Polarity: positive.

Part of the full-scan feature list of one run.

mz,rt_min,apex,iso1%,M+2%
149.958,6.29,9.1e0,-,-
169.982,6.30,1.8e1,-,-
179.150,6.31,1.1e1,-,-
159.972,6.33,1.7e1,-,-
141.967,6.37,3.8e1,-,-
115.965,6.38,1.3e1,-,-
169.987,6.39,2.0e1,-,-
111.990,6.41,2.2e1,-,-
115.970,6.45,1.7e1,-,-
141.000,6.45,1.0e1,-,-
100.510,6.46,1.4e1,-,-
117.963,6.46,1.1e1,-,-
186.962,6.47,4.5e1,-,-
111.986,6.48,2.7e1,-,-
154.995,6.48,1.7e1,-,-
236.948,6.48,1.3e1,-,-
143.963,6.49,1.4e1,-,-
114.974,6.49,1.4e1,-,-
102.015,6.53,1.9e1,-,-
145.936,6.53,1.8e1,-,-
156.975,6.53,1.6e1,-,-
112.019,6.54,3.6e1,-,-
258.892,6.54,1.2e1,-,-
159.969,6.58,1.7e1,-,-
115.971,6.59,1.9e1,-,-
172.000,6.59,1.7e1,-,-
114.975,6.60,1.4e1,-,-
139.992,6.61,1.6e1,-,-
117.939,6.62,8.4e0,-,-
171.995,6.63,1.3e1,-,-
111.525,6.64,1.1e1,-,-
112.016,6.65,2.6e1,-,-
112.963,6.65,1.5e1,-,-
169.981,6.66,1.8e1,-,-
158.008,6.66,3.0e1,-,-
102.015,6.66,1.7e1,-,-
145.942,6.66,1.4e1,-,-
117.961,6.71,1.0e1,-,-
186.963,6.71,4.2e1,-,-
130.013,6.71,2.1e1,-,-
172.002,6.75,1.5e1,-,-
111.990,6.76,2.3e1,-,-
111.525,6.77,1.1e1,-,-
143.969,6.78,1.3e1,-,-
154.990,6.79,2.0e1,-,-
145.932,6.81,1.4e1,-,-
156.974,6.82,1.3e1,-,-
115.970,6.83,2.1e1,-,-
100.511,6.84,1.9e1,-,-
208.947,6.84,8.2e0,-,-
171.998,6.85,1.9e1,-,-
112.967,6.86,1.9e1,-,-
114.968,6.87,1.5e1,-,-
117.943,6.87,9.1e0,-,-
159.973,6.88,1.4e1,-,-
145.936,6.88,1.3e1,-,-
141.964,6.90,4.2e1,-,-
130.012,6.90,2.2e1,-,-
142.964,6.91,9.1e0,-,-
115.970,6.92,2.1e1,-,-
139.991,6.93,1.5e1,-,-
145.940,6.93,1.4e1,-,-
154.998,6.93,1.9e1,-,-
169.979,6.93,1.7e1,-,-
117.937,6.93,1.6e1,-,-
223.997,6.95,9.1e0,-,-
241.891,6.96,1.3e1,-,-
117.964,6.96,1.0e1,-,-
112.017,6.97,2.9e1,-,-
112.960,6.98,1.6e1,-,-
169.986,6.99,1.5e1,-,-
111.521,7.00,1.1e1,-,-
139.997,7.02,1.3e1,-,-
102.016,7.03,1.5e1,-,-
145.933,7.04,1.6e1,-,-
156.968,7.04,1.1e1,-,-
332.097,7.07,1.7e1,-,-
169.982,7.11,2.3e1,-,-
171.999,7.11,1.6e1,-,-
143.965,7.12,1.2e1,-,-
171.112,7.15,9.1e0,-,-
374.293,7.15,3.0e1,-,-
360.276,7.15,2.6e1,-,-
111.987,7.15,2.6e1,-,-
257.199,7.15,1.7e1,-,-
235.179,7.15,9.1e0,-,-
307.095,7.16,2.1e1,-,-
159.121,7.16,1.4e1,-,-
100.512,7.16,1.1e1,-,-
139.025,7.16,8.6e0,-,-
383.163,7.17,3.5e1,-,-
149.135,7.17,3.2e1,-,-
267.076,7.17,1.9e1,-,-
133.107,7.17,1.2e1,-,-
387.158,7.17,1.1e1,-,-
111.524,7.20,1.0e1,-,-
111.990,7.21,2.1e1,-,-
186.966,7.22,4.1e1,-,-
186.961,7.23,5.2e1,-,-
169.984,7.23,1.9e1,-,-
